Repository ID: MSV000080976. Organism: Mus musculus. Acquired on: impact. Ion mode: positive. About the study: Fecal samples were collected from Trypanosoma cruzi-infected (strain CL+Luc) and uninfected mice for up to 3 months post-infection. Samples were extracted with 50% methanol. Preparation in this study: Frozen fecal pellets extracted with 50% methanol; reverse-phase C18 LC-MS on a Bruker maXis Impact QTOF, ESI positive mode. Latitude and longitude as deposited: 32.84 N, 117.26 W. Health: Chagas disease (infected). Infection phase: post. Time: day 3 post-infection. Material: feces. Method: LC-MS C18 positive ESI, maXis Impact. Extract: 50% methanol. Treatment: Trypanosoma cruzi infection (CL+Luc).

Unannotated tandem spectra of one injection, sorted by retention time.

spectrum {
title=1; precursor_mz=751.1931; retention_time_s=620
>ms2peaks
175.1375(100)
117.0953(94)
99.0855(91)
621.4149(86)
447.2889(84)
563.3616(84)
505.3351(80)
157.1253(79)
736.1600(79)
697.4394(75)
673.1262(72)
672.7858(70)
736.4941(69)
115.0794(69)
}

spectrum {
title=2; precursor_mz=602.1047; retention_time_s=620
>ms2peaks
409.2683(100)
438.2912(89)
447.2957(89)
389.2554(82)
380.2498(76)
467.3115(66)
117.0948(54)
505.3387(54)
496.3341(53)
380.7532(46)
351.2274(45)
313.2022(42)
438.7914(40)
331.2109(38)
}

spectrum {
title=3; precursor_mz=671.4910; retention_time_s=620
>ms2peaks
668.1180(100)
668.4531(72)
447.2953(69)
505.3347(61)
389.2538(59)
563.3818(53)
446.2874(46)
621.4203(45)
417.2651(44)
504.3288(44)
668.7861(43)
175.1355(41)
117.0945(38)
380.2471(37)
}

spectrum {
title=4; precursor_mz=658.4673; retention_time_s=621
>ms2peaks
447.2943(100)
505.3374(88)
563.3763(88)
117.0947(87)
621.4183(81)
175.1363(80)
389.2521(78)
438.2876(63)
87.0470(61)
419.2657(60)
482.3142(54)
409.2695(53)
496.3294(53)
593.3840(50)
}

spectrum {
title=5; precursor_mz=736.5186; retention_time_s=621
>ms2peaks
175.1369(100)
733.2413(96)
732.9953(95)
732.7441(73)
117.0946(63)
658.4533(63)
721.4814(59)
447.2955(54)
157.1266(53)
733.4942(50)
439.2762(49)
389.2534(47)
433.2748(46)
526.3436(40)
}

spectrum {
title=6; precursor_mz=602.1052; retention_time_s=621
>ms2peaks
409.2680(100)
438.2900(98)
447.2947(95)
389.2524(86)
117.0943(86)
467.3108(69)
380.2477(66)
351.2286(52)
438.7930(50)
505.3364(49)
175.1364(46)
496.3305(43)
467.8130(41)
409.7684(40)
}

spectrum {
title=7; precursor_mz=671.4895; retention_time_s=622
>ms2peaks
668.4510(100)
668.1143(74)
447.2925(46)
505.3349(37)
389.2536(35)
667.7760(33)
117.0962(31)
563.3781(31)
446.2871(30)
668.7803(25)
621.4191(25)
409.2689(23)
380.2487(21)
669.1188(20)
}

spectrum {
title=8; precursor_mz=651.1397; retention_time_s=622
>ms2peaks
649.4282(100)
453.2977(56)
117.0955(54)
424.2748(53)
482.3174(53)
438.2877(47)
453.7979(46)
409.2693(45)
447.2942(45)
395.2557(41)
389.2536(41)
648.4349(41)
467.3098(40)
419.2638(40)
}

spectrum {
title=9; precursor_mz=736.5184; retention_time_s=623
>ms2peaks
733.2507(100)
721.4874(99)
117.0940(96)
133.0910(92)
732.9957(92)
447.2909(89)
732.7402(87)
721.8214(82)
396.2444(79)
99.0841(78)
425.2645(75)
175.1349(74)
438.2903(73)
389.2478(66)
}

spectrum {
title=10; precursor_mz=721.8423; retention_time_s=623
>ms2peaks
719.4772(100)
117.0948(91)
175.1370(89)
446.2890(60)
719.2230(60)
673.1259(54)
672.7854(52)
702.4709(50)
115.0782(47)
424.2723(45)
438.2901(44)
482.3232(44)
453.7987(43)
405.2470(40)
}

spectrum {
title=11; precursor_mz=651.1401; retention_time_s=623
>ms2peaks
649.4304(100)
424.2750(73)
453.2957(64)
482.3183(57)
409.2676(56)
389.2546(50)
447.2912(49)
419.2631(48)
395.2543(48)
117.0956(47)
438.2898(47)
380.2476(45)
175.1365(40)
467.3118(37)
}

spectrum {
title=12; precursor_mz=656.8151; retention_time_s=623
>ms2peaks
447.2960(100)
505.3336(92)
653.4420(83)
389.2520(78)
424.2770(71)
453.2956(69)
653.7745(65)
175.1360(64)
117.0938(59)
419.2639(59)
380.2468(56)
477.3080(55)
654.1122(53)
511.3354(51)
}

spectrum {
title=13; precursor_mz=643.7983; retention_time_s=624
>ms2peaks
641.1862(100)
641.4388(78)
640.9370(69)
641.6857(47)
117.0953(34)
641.9348(29)
447.2937(27)
108.0903(27)
175.1363(26)
389.2529(22)
157.1251(21)
137.1106(19)
99.0842(17)
563.3784(17)
}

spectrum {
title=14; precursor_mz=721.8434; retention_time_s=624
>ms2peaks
117.0944(100)
389.2544(93)
175.1361(90)
447.2954(86)
505.3334(82)
679.4632(79)
446.2864(79)
621.4209(78)
157.1244(74)
563.3756(73)
133.0883(72)
432.2682(61)
99.0851(59)
519.3349(59)
}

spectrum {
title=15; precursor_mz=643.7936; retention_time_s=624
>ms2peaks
641.1847(100)
641.4365(72)
640.9351(71)
641.6844(53)
117.0955(38)
641.9302(28)
447.2881(26)
389.2522(26)
175.1364(22)
563.3744(19)
108.0895(18)
233.1790(17)
87.0483(17)
505.3367(17)
}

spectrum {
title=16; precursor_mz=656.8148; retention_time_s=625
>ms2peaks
117.0949(100)
563.3763(79)
653.4436(78)
447.2944(74)
651.4255(71)
621.4197(68)
389.2523(67)
653.1832(65)
409.2678(65)
477.3029(61)
482.3199(61)
511.3374(58)
653.7764(56)
654.4459(54)
}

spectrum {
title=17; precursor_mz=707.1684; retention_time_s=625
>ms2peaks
117.0949(100)
705.4888(55)
447.2938(54)
687.4612(51)
658.1141(50)
115.0786(48)
505.3379(47)
453.2877(44)
389.2487(43)
419.2613(41)
175.1368(40)
704.1351(39)
665.4462(38)
703.4754(37)
}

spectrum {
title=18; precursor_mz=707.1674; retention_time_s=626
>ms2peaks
117.0958(100)
505.3336(76)
447.2954(61)
679.4619(56)
175.1374(54)
410.2605(51)
497.3224(48)
526.3401(48)
563.3762(47)
593.3868(47)
621.4202(46)
389.2534(45)
705.5036(44)
157.1237(43)
}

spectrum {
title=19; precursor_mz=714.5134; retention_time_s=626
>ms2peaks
710.9791(100)
658.1174(82)
711.2321(72)
658.4495(65)
711.4744(50)
447.2942(40)
432.2769(38)
712.4741(36)
519.3351(35)
490.3132(34)
659.1179(34)
710.7303(34)
403.2506(33)
461.2924(32)
}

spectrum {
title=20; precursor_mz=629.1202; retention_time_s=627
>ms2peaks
627.4127(100)
447.2938(34)
389.2518(32)
117.0965(30)
175.1341(26)
108.0893(26)
505.3347(25)
621.4158(22)
563.3801(18)
390.2581(17)
313.1987(16)
429.2829(16)
87.0487(16)
233.1779(14)
}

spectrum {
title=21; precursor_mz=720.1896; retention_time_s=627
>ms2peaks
716.8115(100)
716.4785(86)
717.1478(82)
717.4810(36)
447.2959(20)
117.0951(20)
490.3109(14)
679.4588(13)
717.8088(13)
133.0885(12)
621.4229(11)
186.1271(11)
389.2545(11)
175.1372(11)
}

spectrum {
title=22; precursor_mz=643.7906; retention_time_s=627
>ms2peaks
641.1851(100)
641.4341(93)
640.9364(58)
641.6870(50)
642.1796(42)
447.2962(38)
641.9341(35)
505.3368(29)
117.0953(26)
389.2507(25)
621.4202(24)
607.4031(22)
375.2351(19)
433.2779(19)
}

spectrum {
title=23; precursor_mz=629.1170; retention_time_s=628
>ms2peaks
627.4163(100)
389.2560(86)
447.2945(76)
505.3366(75)
563.3787(61)
117.0959(56)
108.0900(48)
621.4247(43)
409.2726(36)
371.2414(35)
233.1763(34)
331.2160(33)
175.1360(32)
438.2950(30)
}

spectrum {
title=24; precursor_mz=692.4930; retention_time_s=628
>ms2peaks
688.9644(100)
689.2151(54)
689.4674(43)
563.3774(31)
175.1371(30)
117.0951(29)
447.2963(28)
417.2642(24)
115.0780(23)
689.7179(21)
409.2657(20)
688.7221(19)
675.1974(19)
389.2549(18)
}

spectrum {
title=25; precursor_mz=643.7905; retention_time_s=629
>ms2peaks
641.1841(100)
641.4345(82)
640.9346(70)
641.9287(67)
642.1776(60)
641.6853(53)
447.2910(24)
431.2817(24)
563.3751(21)
505.3333(19)
389.2463(19)
621.4174(19)
460.3030(18)
117.0946(17)
}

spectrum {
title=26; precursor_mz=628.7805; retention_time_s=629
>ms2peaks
447.2955(100)
505.3360(84)
621.4217(70)
389.2523(69)
438.2884(64)
563.3763(63)
467.3124(62)
117.0954(59)
409.2689(47)
175.1368(46)
313.1998(44)
496.3306(42)
108.0891(40)
}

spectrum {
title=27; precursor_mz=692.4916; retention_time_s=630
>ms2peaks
688.9666(100)
689.2176(67)
689.4657(50)
389.2511(33)
117.0947(33)
447.2927(30)
563.3759(29)
505.3369(29)
175.1366(24)
409.2677(21)
417.2652(21)
438.2928(20)
688.7124(20)
504.3252(19)
}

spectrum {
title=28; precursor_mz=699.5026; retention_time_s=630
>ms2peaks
643.4368(100)
643.7702(89)
677.4526(88)
677.7870(84)
697.4611(80)
644.1085(77)
438.2849(73)
526.3439(73)
468.3009(69)
497.3207(66)
447.2909(64)
467.3111(62)
389.2503(60)
409.2710(58)
}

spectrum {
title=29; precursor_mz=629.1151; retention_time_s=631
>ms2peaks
447.2937(100)
389.2514(82)
505.3336(77)
117.0955(75)
621.4177(74)
438.2915(70)
563.3785(67)
409.2704(60)
380.2494(48)
627.4199(41)
467.3126(38)
}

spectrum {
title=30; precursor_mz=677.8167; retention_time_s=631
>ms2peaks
675.1945(100)
675.4459(89)
674.9467(74)
675.6989(53)
117.0960(24)
175.1369(24)
675.9438(22)
447.2915(22)
674.2085(21)
505.3314(21)
658.1075(17)
389.2523(16)
658.4501(16)
409.2668(15)
}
